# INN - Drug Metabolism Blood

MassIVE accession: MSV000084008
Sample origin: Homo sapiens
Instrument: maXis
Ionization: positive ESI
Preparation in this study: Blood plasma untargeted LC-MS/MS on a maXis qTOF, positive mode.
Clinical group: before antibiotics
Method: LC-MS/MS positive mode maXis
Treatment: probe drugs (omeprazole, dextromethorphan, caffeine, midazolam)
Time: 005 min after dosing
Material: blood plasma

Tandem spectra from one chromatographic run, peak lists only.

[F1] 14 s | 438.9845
(80.947 5)
(150.017 2)
(153.993 2)
(164.929 3)
(198.867 3)
(199.989 3)
(206.896 2)
(255.035 4)
(256.817 2)
(261.006 5)
(332.853 2)
(377.001 2)
(381.023 16)
(382.014 5)
(397.002 2)
(403.010 100)
(404.012 12)
(438.984 6)

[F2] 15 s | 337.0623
(132.002 3)
(138.055 1)
(146.018 2)
(160.035 1)
(172.977 1)
(175.047 3)
(178.011 1)
(187.045 1)
(189.061 1)
(203.077 5)
(204.025 13)
(205.022 1)
(219.025 1)
(221.046 1)
(221.087 1)
(233.052 3)
(235.067 1)
(247.069 3)
(249.078 1)
(261.045 2)
(265.071 1)
(273.109 1)
(277.039 1)
(279.056 8)
(280.059 1)
(291.044 1)
(293.070 1)
(337.063 100)

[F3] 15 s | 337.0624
(132.003 3)
(138.054 2)
(146.020 1)
(160.034 1)
(162.052 1)
(175.045 2)
(178.007 1)
(189.061 1)
(190.010 1)
(203.076 4)
(204.025 11)
(204.082 1)
(205.024 1)
(217.056 1)
(219.029 1)
(221.056 1)
(221.088 2)
(233.053 2)
(235.067 1)
(247.068 3)
(261.047 1)
(279.057 7)
(280.060 1)
(291.060 1)
(293.073 1)
(337.063 100)

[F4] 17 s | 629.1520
(315.081 13)
(337.062 100)
(338.066 15)
(339.065 2)
(629.152 8)

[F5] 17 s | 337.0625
(132.004 3)
(133.009 1)
(138.052 2)
(146.020 2)
(160.033 1)
(175.048 3)
(176.053 1)
(178.011 2)
(190.007 1)
(203.076 4)
(204.025 9)
(204.081 1)
(205.028 1)
(217.057 2)
(221.052 1)
(221.088 2)
(233.053 3)
(235.062 1)
(247.063 3)
(261.048 1)
(279.056 10)
(280.058 1)
(291.059 1)
(293.076 1)
(337.063 100)

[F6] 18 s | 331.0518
(83.068 2)
(121.995 2)
(128.001 4)
(142.002 2)
(144.979 2)
(155.052 3)
(157.066 2)
(174.045 2)
(181.029 2)
(181.067 5)
(183.035 2)
(199.077 4)
(207.047 6)
(217.017 2)
(217.092 2)
(223.041 2)
(225.055 11)
(227.031 2)
(231.062 2)
(243.067 14)
(261.077 4)
(269.045 4)
(271.034 2)
(287.054 11)
(288.056 5)
(305.067 9)
(306.064 4)
(331.052 100)

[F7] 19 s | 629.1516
(204.023 3)
(315.080 14)
(337.063 100)
(338.065 10)
(629.155 8)

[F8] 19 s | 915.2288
(287.055 5)
(293.096 6)
(305.069 2)
(315.079 10)
(331.051 100)
(332.055 11)
(333.049 3)
(335.033 2)
(337.062 24)
(349.058 6)
(353.029 3)
(623.135 85)
(624.141 21)
(625.143 7)
(629.151 7)
(645.124 2)

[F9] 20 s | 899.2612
(293.099 12)
(294.107 3)
(315.080 100)
(316.084 13)
(607.161 2)

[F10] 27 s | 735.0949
(114.066 100)
(115.068 5)
(116.070 16)
(203.055 3)
(293.092 3)
(315.081 10)
(622.029 24)
(623.037 2)
(733.043 3)

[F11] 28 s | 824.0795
(90.884 10)
(139.045 9)
(201.053 9)
(203.052 22)
(267.134 11)
(293.105 9)
(295.152 11)
(310.957 9)
(315.085 56)
(337.062 12)
(407.917 10)
(462.972 7)
(472.963 8)
(505.153 9)
(567.981 7)
(575.532 9)
(599.005 7)
(620.820 7)
(624.828 11)
(627.998 7)
(644.016 100)
(645.012 22)
(661.929 7)
(682.089 8)
(705.922 6)
(713.419 9)
(732.898 9)
(733.056 6)

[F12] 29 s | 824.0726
(149.019 17)
(203.054 86)
(218.088 10)
(271.089 10)
(315.078 20)
(316.079 9)
(418.992 8)
(430.100 12)
(479.001 10)
(480.999 10)
(494.957 7)
(495.961 11)
(512.998 9)
(591.026 7)
(595.890 14)
(636.894 6)
(644.008 100)
(692.838 5)
(696.830 6)
(699.128 9)
(702.907 11)
(728.017 6)
(806.997 7)

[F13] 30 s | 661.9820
(161.018 6)
(197.025 6)
(203.055 14)
(267.936 9)
(315.085 23)
(337.069 9)
(368.829 6)
(368.999 4)
(370.009 8)
(370.706 4)
(375.011 5)
(408.016 5)
(424.911 5)
(428.009 6)
(430.936 6)
(480.041 6)
(480.812 4)
(480.920 8)
(509.915 5)
(510.530 21)
(517.035 9)
(518.323 9)
(572.096 4)
(622.029 100)
(659.490 4)
(659.572 5)
(659.896 5)
(659.974 24)

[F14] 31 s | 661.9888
(222.956 6)
(275.039 12)
(315.079 89)
(316.085 8)
(339.021 6)
(348.842 8)
(354.905 10)
(359.050 16)
(359.990 7)
(366.983 12)
(455.980 7)
(492.973 12)
(496.059 6)
(498.432 7)
(540.022 6)
(572.397 9)
(610.763 7)
(615.376 7)
(621.714 12)
(622.030 100)
(630.882 5)
(659.870 6)
(659.983 51)

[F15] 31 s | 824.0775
(201.074 7)
(203.055 39)
(257.073 8)
(315.083 28)
(466.883 5)
(517.043 10)
(550.915 6)
(551.528 11)
(553.863 13)
(594.777 9)
(602.979 9)
(605.950 10)
(643.918 7)
(644.006 100)
(645.016 31)
(677.074 7)
(681.097 6)
(702.345 9)
(713.797 8)
(723.469 11)
(729.353 7)
(732.836 6)
(770.488 10)

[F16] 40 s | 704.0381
(166.089 7)
(211.049 7)
(306.847 9)
(318.850 5)
(350.124 5)
(387.128 6)
(426.878 4)
(465.034 5)
(501.063 4)
(509.937 5)
(531.032 9)
(583.918 5)
(586.920 4)
(597.874 6)
(611.978 6)
(640.941 9)
(643.953 12)
(644.011 100)
(644.080 6)
(645.014 19)
(646.015 11)
(660.060 4)

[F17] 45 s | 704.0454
(82.918 6)
(256.970 8)
(331.962 4)
(337.055 3)
(420.788 10)
(447.474 7)
(482.931 3)
(505.365 6)
(535.830 4)
(582.031 5)
(592.920 5)
(593.789 5)
(608.871 3)
(630.748 3)
(634.754 7)
(643.565 5)
(643.906 3)
(643.953 7)
(644.011 100)
(644.246 5)
(645.028 20)
(646.007 10)
(649.360 4)
(685.989 4)

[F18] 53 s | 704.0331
(226.959 5)
(250.942 3)
(266.929 4)
(293.095 4)
(316.093 4)
(324.896 4)
(346.833 4)
(351.212 2)
(448.385 3)
(472.948 3)
(515.759 3)
(519.085 3)
(572.037 2)
(576.812 4)
(578.853 4)
(580.916 3)
(587.775 3)
(640.971 4)
(643.935 4)
(644.008 100)
(644.725 3)
(645.018 20)
(646.017 6)
(659.794 6)

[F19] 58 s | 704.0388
(84.078 12)
(394.971 3)
(395.760 4)
(411.203 3)
(422.880 3)
(472.877 4)
(495.855 2)
(512.978 4)
(526.751 3)
(594.848 3)
(601.910 4)
(603.036 3)
(643.823 2)
(643.942 6)
(644.013 100)
(644.945 3)
(645.021 20)
(646.007 3)
(650.789 3)

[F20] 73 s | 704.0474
(247.089 2)
(280.035 2)
(363.987 2)
(527.928 2)
(639.081 3)
(644.013 100)
(645.008 12)
(645.053 5)
(645.982 3)
(685.972 3)

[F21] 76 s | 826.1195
(138.910 4)
(146.060 7)
(188.070 18)
(205.095 28)
(226.958 5)
(249.060 4)
(393.972 4)
(430.969 4)
(455.987 4)
(477.684 2)
(481.747 4)
(498.826 4)
(515.018 3)
(540.011 4)
(593.867 2)
(602.125 2)
(622.029 100)
(623.034 11)
(624.033 4)
(628.752 3)
(636.764 2)
(644.030 4)
(644.113 4)
(645.233 3)
(698.616 3)
(705.980 3)
(715.777 4)
(802.689 3)

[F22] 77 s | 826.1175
(188.070 31)
(189.074 3)
(202.069 4)
(205.057 4)
(205.097 25)
(206.098 4)
(248.000 3)
(249.059 6)
(353.006 5)
(468.937 3)
(476.000 3)
(514.667 3)
(582.827 5)
(593.004 2)
(615.005 2)
(622.029 100)
(623.024 19)
(664.541 2)
(711.928 4)
(787.966 4)
(796.781 2)

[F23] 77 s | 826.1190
(80.947 2)
(159.095 2)
(187.103 2)
(188.068 12)
(205.046 2)
(205.098 44)
(206.105 6)
(249.063 3)
(443.016 3)
(474.802 4)
(500.577 3)
(521.018 3)
(544.137 3)
(572.845 2)
(620.987 2)
(621.515 2)
(621.855 2)
(622.029 100)
(623.028 14)
(624.017 4)
(644.003 5)
(644.862 2)
(653.027 4)
(670.940 4)
(708.103 2)
(728.909 4)
(753.967 4)
(782.893 2)

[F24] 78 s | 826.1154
(83.025 3)
(117.988 3)
(188.071 15)
(189.074 2)
(205.098 37)
(206.103 4)
(207.105 3)
(208.057 2)
(249.063 9)
(269.945 2)
(291.043 3)
(622.029 100)
(623.027 10)
(624.030 5)
(644.018 3)
(697.519 2)
(749.014 2)
(765.427 2)
(789.979 2)

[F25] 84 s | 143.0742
(97.967 15)
(100.941 12)
(128.931 11)
(143.075 100)

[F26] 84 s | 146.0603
(118.067 51)
(146.061 100)

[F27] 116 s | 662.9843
(158.957 7)
(175.036 10)
(320.952 4)
(352.937 6)
(482.945 6)
(496.767 6)
(502.822 7)
(540.001 8)
(558.013 8)
(562.121 5)
(585.062 8)
(603.071 5)
(622.025 100)
(623.022 4)
(641.012 10)
(642.851 7)
(659.845 4)
(659.986 17)
(660.987 9)

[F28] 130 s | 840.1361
(217.087 13)
(225.104 10)
(461.519 7)
(490.008 8)
(534.149 7)
(576.827 7)
(631.940 7)
(632.917 6)
(638.132 7)
(639.720 6)
(644.006 100)
(645.015 19)
(646.995 7)
(647.838 9)
(660.849 8)
(736.885 6)
(744.720 5)
(759.757 6)
(776.797 8)
(779.040 5)
(780.873 7)
(801.913 8)

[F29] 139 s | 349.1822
(158.885 7)
(168.025 6)
(172.958 10)
(220.877 8)
(246.876 4)
(262.912 4)
(271.935 9)
(321.029 4)
(349.184 100)

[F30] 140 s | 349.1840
(123.116 17)
(221.077 11)
(250.918 6)
(278.897 8)
(287.080 16)
(299.145 17)
(303.115 17)
(307.096 10)
(347.190 6)
(349.184 100)

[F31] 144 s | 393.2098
(289.062 4)
(330.983 8)
(336.911 6)
(353.040 8)
(382.867 8)
(389.752 4)
(393.211 100)

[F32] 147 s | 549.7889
(110.071 19)
(117.035 3)
(134.988 2)
(138.067 4)
(139.066 2)
(159.093 6)
(169.078 5)
(201.124 4)
(216.096 2)
(270.109 3)
(281.139 2)
(296.153 8)
(306.133 3)
(324.146 5)
(325.151 6)
(359.188 3)
(369.190 3)
(442.231 2)
(453.187 4)
(464.245 3)
(476.262 3)
(478.187 2)
(481.248 2)
(489.318 2)
(517.240 2)
(528.794 3)
(541.276 2)
(549.789 100)

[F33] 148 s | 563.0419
(140.081 5)
(160.064 5)
(169.033 3)
(271.035 6)
(277.012 8)
(284.940 4)
(288.112 6)
(292.942 5)
(293.017 100)
(295.018 13)
(297.240 6)
(311.028 5)
(311.818 4)
(314.991 9)
(316.988 4)
(379.987 6)
(393.967 5)
(395.876 4)
(423.940 5)
(424.983 5)
(444.920 4)
(447.481 7)
(494.984 4)
(508.949 4)
(518.993 4)
(540.754 7)
(561.137 4)
(561.277 10)

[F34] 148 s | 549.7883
(110.071 15)
(138.065 12)
(159.087 8)
(165.074 3)
(166.055 4)
(173.127 2)
(183.115 3)
(199.072 3)
(227.142 4)
(246.102 3)
(296.154 25)
(297.156 3)
(324.148 14)
(325.156 4)
(403.176 3)
(436.194 3)
(472.741 4)
(474.836 3)
(476.258 3)
(476.739 3)
(481.752 4)
(488.237 4)
(503.134 4)
(536.723 3)
(540.776 4)
(541.282 8)
(541.786 5)
(549.791 100)

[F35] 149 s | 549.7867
(110.075 13)
(159.097 13)
(169.074 14)
(175.125 7)
(183.091 8)
(192.942 7)
(198.085 8)
(214.916 8)
(238.107 6)
(277.180 6)
(291.103 7)
(293.015 10)
(296.160 5)
(300.150 7)
(324.146 23)
(335.924 5)
(350.893 12)
(350.975 7)
(373.091 7)
(420.008 7)
(443.910 9)
(466.933 8)
(472.757 10)
(481.762 8)
(483.040 5)
(500.812 10)
(548.036 5)
(549.785 100)

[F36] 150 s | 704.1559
(84.042 5)
(112.075 4)
(126.058 4)
(167.037 4)
(173.127 4)
(196.059 5)
(201.125 6)
(205.093 4)
(268.214 4)
(274.094 14)
(277.146 5)
(292.104 7)
(423.156 4)
(454.171 4)
(455.749 4)
(456.284 4)
(496.842 4)
(528.965 5)
(541.777 4)
(557.199 5)
(595.044 5)
(624.883 4)
(627.015 4)
(627.348 7)
(644.011 100)
(645.008 15)
(646.029 5)
(657.229 4)

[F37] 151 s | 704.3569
(83.017 5)
(127.043 6)
(138.058 6)
(168.072 7)
(186.075 5)
(197.127 4)
(201.124 5)
(204.084 11)
(228.133 5)
(230.113 8)
(242.110 5)
(255.153 4)
(271.156 6)
(274.087 19)
(285.135 4)
(292.104 7)
(428.248 6)
(510.002 6)
(584.317 4)
(607.998 10)
(638.559 6)
(643.951 5)
(644.012 100)
(645.003 17)
(646.012 7)
(659.241 5)
(693.391 6)
(701.300 5)

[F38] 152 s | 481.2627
(193.921 6)
(226.953 3)
(266.917 3)
(268.802 5)
(276.978 3)
(277.144 4)
(321.828 7)
(342.883 4)
(353.937 4)
(354.200 4)
(372.889 3)
(382.920 4)
(400.092 5)
(402.073 3)
(437.972 3)
(454.998 5)
(467.768 3)
(470.294 3)
(475.071 4)
(481.266 100)

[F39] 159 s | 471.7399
(86.096 100)
(87.100 8)
(110.070 15)
(132.102 64)
(133.109 7)
(135.002 4)
(152.918 4)
(159.092 12)
(169.095 5)
(173.131 9)
(211.089 5)
(245.189 8)
(260.123 5)
(296.152 27)
(306.122 6)
(313.055 4)
(316.128 7)
(324.147 8)
(341.145 13)
(350.153 4)
(352.952 4)
(397.180 7)
(397.683 7)
(401.837 5)
(403.156 7)
(406.193 11)
(454.198 5)
(463.197 4)

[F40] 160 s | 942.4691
(126.054 7)
(226.959 7)
(258.069 11)
(324.139 11)
(394.429 14)
(406.973 8)
(430.861 7)
(437.878 7)
(454.744 6)
(477.146 7)
(522.203 7)
(540.231 9)
(544.223 7)
(593.943 8)
(603.191 9)
(603.700 9)
(613.180 8)
(638.267 8)
(644.008 6)
(684.838 7)
(793.368 9)
(799.982 8)
(818.897 8)
(838.800 9)
(853.776 9)
(939.339 10)
(939.435 9)
(942.475 100)

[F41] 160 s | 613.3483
(189.930 5)
(276.841 4)
(323.867 5)
(336.147 7)
(345.990 8)
(378.821 4)
(378.987 5)
(432.954 4)
(452.880 13)
(453.742 7)
(480.926 7)
(481.158 7)
(482.847 7)
(486.933 6)
(511.764 6)
(530.836 6)
(543.111 6)
(554.829 7)
(555.012 5)
(564.039 4)
(613.342 100)

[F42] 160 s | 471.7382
(86.096 100)
(87.101 5)
(120.081 4)
(132.102 41)
(159.094 3)
(169.080 5)
(177.063 4)
(224.106 8)
(235.207 4)
(245.186 20)
(249.119 3)
(296.152 7)
(306.118 4)
(316.126 5)
(324.143 12)
(326.149 6)
(333.226 4)
(351.155 4)
(360.957 3)
(385.144 5)
(392.194 5)
(397.189 6)
(397.655 4)
(397.692 8)
(398.194 8)
(406.176 4)
(435.173 3)
(462.730 7)

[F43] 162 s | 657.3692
(149.017 6)
(169.059 10)
(229.083 9)
(274.826 7)
(291.001 7)
(368.208 8)
(376.906 6)
(389.959 7)
(391.092 7)
(398.064 6)
(398.846 8)
(422.004 6)
(456.828 7)
(472.927 7)
(504.941 7)
(529.310 7)
(534.833 6)
(536.865 8)
(541.007 6)
(551.955 10)
(554.804 6)
(575.129 9)
(593.081 9)
(611.098 7)
(617.992 6)
(622.043 7)
(655.390 7)
(657.363 100)

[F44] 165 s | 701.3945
(214.918 5)
(286.100 3)
(288.940 3)
(299.730 4)
(318.946 4)
(338.910 4)
(362.301 3)
(396.149 4)
(408.799 5)
(412.802 6)
(427.165 3)
(442.837 8)
(449.113 4)
(479.422 4)
(526.909 5)
(549.130 5)
(559.025 6)
(570.777 3)
(590.913 4)
(620.894 4)
(623.847 4)
(623.965 5)
(631.982 4)
(637.862 5)
(643.846 4)
(644.011 100)
(645.021 24)
(701.384 17)

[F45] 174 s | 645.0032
(135.000 26)
(278.191 25)
(291.100 16)
(337.249 17)
(348.159 24)
(412.298 54)
(412.934 36)
(413.291 18)
(418.459 24)
(424.902 32)
(467.310 25)
(479.897 24)
(482.220 21)
(490.910 35)
(499.024 19)
(516.152 21)
(526.105 20)
(531.823 20)
(541.993 19)
(560.852 24)
(569.121 21)
(581.879 24)
(593.851 24)
(603.205 19)
(629.226 17)
(641.968 19)
(643.271 29)
(645.007 100)

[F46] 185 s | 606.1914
(228.035 23)
(229.038 5)
(246.045 31)
(247.046 4)
(264.056 9)
(265.061 2)
(417.038 2)
(417.113 100)
(418.116 25)
(419.122 5)
(421.108 4)

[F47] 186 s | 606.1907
(227.134 3)
(228.034 36)
(229.040 8)
(243.163 3)
(246.045 28)
(247.055 3)
(264.056 3)
(347.186 2)
(417.056 5)
(417.112 100)
(418.112 18)
(419.123 6)
(420.128 3)
(430.294 2)
(455.063 2)

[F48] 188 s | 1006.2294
(138.062 7)
(167.033 7)
(178.050 6)
(199.077 6)
(244.125 6)
(268.146 7)
(271.109 5)
(377.235 6)
(481.091 6)
(495.200 8)
(497.031 7)
(521.759 7)
(543.127 5)
(598.318 9)
(607.774 6)
(644.009 100)
(645.022 13)
(645.166 6)
(710.812 6)
(741.177 7)
(772.022 5)
(786.412 5)
(803.941 9)
(819.427 6)
(820.907 9)
(866.536 8)
(867.979 10)
(959.512 6)

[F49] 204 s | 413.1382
(142.939 100)
(142.972 12)
(152.107 17)
(184.098 11)
(191.127 5)
(201.003 8)
(211.150 16)
(227.142 15)
(227.179 10)
(249.999 9)
(254.095 15)
(271.211 9)
(285.073 8)
(293.228 15)
(319.247 17)
(324.825 9)
(337.231 9)
(337.255 24)
(352.162 12)
(384.955 8)
(411.215 9)
(413.144 24)

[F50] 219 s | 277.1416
(86.050 5)
(133.101 4)
(166.812 5)
(184.951 4)
(187.230 5)
(216.942 7)
(229.996 5)
(247.184 5)
(257.271 4)
(272.865 5)
(275.278 18)
(277.145 100)

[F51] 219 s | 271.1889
(106.083 3)
(145.063 3)
(155.085 2)
(156.898 2)
(177.055 2)
(188.134 2)
(252.308 4)
(253.189 3)
(266.942 2)
(269.146 2)
(271.189 100)
